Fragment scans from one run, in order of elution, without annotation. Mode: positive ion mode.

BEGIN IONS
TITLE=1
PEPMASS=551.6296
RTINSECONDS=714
551.6324 76
549.3234 51
486.3268 46
328.1999 46
299.1759 48
293.1366 57
288.1530 52
231.0982 44
144.0551 47
134.0177 100
END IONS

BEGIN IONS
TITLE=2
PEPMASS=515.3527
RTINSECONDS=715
515.3515 100
482.3060 17
471.4019 18
448.9480 17
371.1615 28
301.2008 15
224.2029 15
176.0663 17
170.9199 16
90.9770 34
END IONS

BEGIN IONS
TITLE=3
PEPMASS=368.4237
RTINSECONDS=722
368.4239 100
325.3244 11
324.3248 35
287.2390 7
256.2617 7
246.1706 8
200.9051 7
176.0674 9
127.8786 7
90.9770 9
END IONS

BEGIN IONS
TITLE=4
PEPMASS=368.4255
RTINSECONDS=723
368.4258 100
325.3299 9
324.3271 52
256.7460 7
242.8884 7
238.1409 8
200.9842 7
184.8944 10
164.9287 8
80.0544 8
END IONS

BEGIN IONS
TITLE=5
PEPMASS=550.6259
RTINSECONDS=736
550.6277 100
473.3724 12
447.3240 13
389.2618 10
309.1321 12
254.9874 10
222.8805 11
191.0300 11
175.0283 12
91.9809 11
END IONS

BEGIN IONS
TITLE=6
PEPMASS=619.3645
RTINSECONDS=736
619.3666 100
616.5867 24
483.0269 23
361.7854 22
341.1987 32
296.3370 20
288.0719 19
207.9048 20
193.1155 24
185.1118 19
END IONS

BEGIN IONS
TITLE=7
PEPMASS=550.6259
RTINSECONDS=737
550.6274 100
531.3046 11
399.2049 12
361.2306 11
298.3463 14
233.1187 12
208.1519 13
176.0651 11
134.0226 12
60.9479 17
END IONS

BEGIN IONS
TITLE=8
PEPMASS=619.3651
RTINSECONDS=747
619.3633 100
617.3954 18
615.5872 16
575.6053 12
227.0998 12
218.2077 13
216.9258 22
184.8931 15
123.9398 12
117.0969 12
END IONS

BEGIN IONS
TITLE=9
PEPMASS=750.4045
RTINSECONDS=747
748.4711 39
747.5783 17
747.5076 23
712.3850 21
711.3876 23
710.3820 47
709.3835 100
685.6057 19
307.1122 17
90.9795 22
END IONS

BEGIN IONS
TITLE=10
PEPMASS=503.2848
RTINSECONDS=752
503.2857 100
501.3680 20
501.3367 15
458.2905 15
457.2768 37
401.2583 13
400.2388 35
315.9409 13
309.2772 14
111.0451 16
END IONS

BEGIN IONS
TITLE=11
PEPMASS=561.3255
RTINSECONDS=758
561.3241 63
559.5182 100
559.3815 37
515.3260 28
501.0629 19
457.2906 10
268.9085 11
235.0200 10
230.1090 11
160.0315 13
END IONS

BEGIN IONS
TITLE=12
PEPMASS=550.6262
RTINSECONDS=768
550.6255 100
548.6053 19
378.1717 14
376.9883 14
325.2029 15
255.2315 15
234.9364 13
100.0348 14
90.9763 17
80.9497 14
END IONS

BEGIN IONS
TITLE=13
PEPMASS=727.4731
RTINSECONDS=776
725.5844 20
725.4882 35
724.9799 17
687.4507 27
686.4410 31
685.4329 100
611.4615 17
258.1639 32
216.9208 24
200.1226 50
END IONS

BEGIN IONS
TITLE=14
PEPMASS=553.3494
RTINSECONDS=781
551.7505 16
551.6309 28
551.3575 17
550.6284 100
421.2304 16
361.2556 16
352.8918 20
327.2042 20
256.9581 16
216.9234 23
END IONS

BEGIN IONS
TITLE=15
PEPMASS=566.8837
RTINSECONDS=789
367.3426 17
330.8853 16
310.3064 21
282.2785 20
281.2954 16
226.9522 100
216.9255 23
206.8961 16
157.1249 17
145.0879 16
END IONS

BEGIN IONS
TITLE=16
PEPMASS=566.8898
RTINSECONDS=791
396.2322 11
283.2786 11
275.1408 10
226.9508 100
158.9644 85
120.9904 10
109.1053 12
100.9300 11
90.9802 27
85.0039 13
END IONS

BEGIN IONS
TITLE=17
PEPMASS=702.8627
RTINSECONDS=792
563.5472 9
430.9129 21
370.7382 10
362.9255 39
301.2125 8
294.9394 10
226.9525 100
184.0740 10
158.9625 13
90.9843 8
END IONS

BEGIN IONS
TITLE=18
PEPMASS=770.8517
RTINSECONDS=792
628.6651 9
498.8940 10
430.9106 34
362.9286 33
341.3046 12
307.1826 10
274.8969 10
226.9525 100
158.9668 14
134.0136 10
END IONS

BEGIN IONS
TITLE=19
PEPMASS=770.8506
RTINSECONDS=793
558.1553 9
430.9127 26
366.9500 9
364.9421 11
362.9249 50
320.0763 9
226.9529 100
193.0107 11
158.9639 15
143.0811 9
END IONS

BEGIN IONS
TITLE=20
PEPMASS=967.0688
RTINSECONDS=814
964.2524 21
922.9967 25
922.0074 100
810.6315 19
481.0679 17
389.9215 19
296.1239 17
243.0466 17
238.1226 18
220.9933 21
END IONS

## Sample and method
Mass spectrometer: maXis
Run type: pooled QC
Method: C18 reverse phase, ESI positive, maXis impact HD
Study: GF vs. SPF Mouse Duodenum
